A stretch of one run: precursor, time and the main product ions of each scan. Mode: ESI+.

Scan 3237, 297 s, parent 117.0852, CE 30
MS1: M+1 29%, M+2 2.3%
59.0494=1%,71.0685=1%,89.0902=12%,107.1008=3%,117.0851=100%

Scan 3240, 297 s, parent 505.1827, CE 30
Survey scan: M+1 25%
130.0653=100%

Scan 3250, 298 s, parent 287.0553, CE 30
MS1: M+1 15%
124.0395=1%,125.0431=1%,287.0553=100%

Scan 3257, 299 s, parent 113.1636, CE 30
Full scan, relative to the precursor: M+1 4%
66.1156=1%,69.1375=25%,113.1636=100%

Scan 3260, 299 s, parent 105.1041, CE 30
58.0654=6%,59.0689=8%,60.0811=71%,61.0844=100%

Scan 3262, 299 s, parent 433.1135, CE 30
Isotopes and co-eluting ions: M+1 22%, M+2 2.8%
287.0553=100%

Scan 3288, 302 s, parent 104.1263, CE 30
58.0654=7%,59.0733=3%,60.0811=100%

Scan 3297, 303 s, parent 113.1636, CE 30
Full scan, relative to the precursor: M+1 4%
68.0497=88%,86.9019=100%

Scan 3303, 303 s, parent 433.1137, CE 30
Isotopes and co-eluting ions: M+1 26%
287.0553=100%

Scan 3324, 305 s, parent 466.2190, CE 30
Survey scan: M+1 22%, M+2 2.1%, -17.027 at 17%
112.0758=3%,130.0653=100%,158.0814=17%

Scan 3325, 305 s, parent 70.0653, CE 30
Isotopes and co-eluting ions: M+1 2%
68.0497=2%,70.0653=100%

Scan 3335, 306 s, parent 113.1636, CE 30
70.0654=86%,71.0687=100%,90.9943=10%,96.0448=17%

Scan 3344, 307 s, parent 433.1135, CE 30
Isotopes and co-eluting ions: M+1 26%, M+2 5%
287.0553=100%

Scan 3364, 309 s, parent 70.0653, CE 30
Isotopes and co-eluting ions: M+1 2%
68.0497=2%,70.0653=100%

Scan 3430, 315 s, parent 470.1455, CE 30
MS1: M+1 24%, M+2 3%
130.0653=100%

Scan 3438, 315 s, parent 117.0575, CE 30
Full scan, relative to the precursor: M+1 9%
66.0467=2%,89.0387=1%,90.0466=8%,117.0574=100%

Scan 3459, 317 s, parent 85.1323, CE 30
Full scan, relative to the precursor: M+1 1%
57.0339=100%,57.0532=86%,74.9249=43%

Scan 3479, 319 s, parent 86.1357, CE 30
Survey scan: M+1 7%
58.0655=100%,68.0499=50%,69.0337=76%,69.0702=87%

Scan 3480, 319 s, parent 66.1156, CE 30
62.0874=2%,66.1156=100%

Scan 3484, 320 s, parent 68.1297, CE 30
66.1156=100%,68.1297=4%

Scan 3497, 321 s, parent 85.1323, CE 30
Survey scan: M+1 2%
66.1156=50%,68.1296=100%,85.1323=43%

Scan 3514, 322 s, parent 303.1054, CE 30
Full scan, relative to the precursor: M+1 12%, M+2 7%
303.0245=1%,303.1054=100%,303.1877=1%

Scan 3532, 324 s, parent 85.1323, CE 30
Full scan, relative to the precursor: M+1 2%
66.1156=55%,68.1296=100%,85.1323=46%

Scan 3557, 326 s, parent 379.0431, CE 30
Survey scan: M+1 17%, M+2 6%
172.9856=12%,217.0322=11%,217.9685=17%,217.9907=12%,379.0399=100%

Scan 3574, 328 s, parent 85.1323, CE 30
54.9325=17%,57.0339=100%,57.0532=29%

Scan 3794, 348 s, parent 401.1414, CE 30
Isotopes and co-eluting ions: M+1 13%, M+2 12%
59.0607=100%

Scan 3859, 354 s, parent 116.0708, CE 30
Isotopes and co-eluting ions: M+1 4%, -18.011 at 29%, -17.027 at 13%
70.0653=100%,116.0705=27%

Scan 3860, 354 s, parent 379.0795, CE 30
75.9126=6%,100.1015=5%,172.9846=13%,203.1109=10%,217.0435=100%,245.0217=13%,271.7784=5%,327.2855=6%

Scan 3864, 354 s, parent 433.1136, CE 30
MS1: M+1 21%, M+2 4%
287.0553=100%

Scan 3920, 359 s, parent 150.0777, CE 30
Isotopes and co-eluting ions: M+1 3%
150.0553=1%,150.0776=100%,150.1069=1%

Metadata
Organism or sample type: Arabidopsis thaliana
MS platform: Thermo Q Exactive HF hybrid Orbitrap
This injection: material: plant tissue; method: HILIC amide, positive mode
Dataset: Arabidopsis Nit1 knockout metabolomics
Repository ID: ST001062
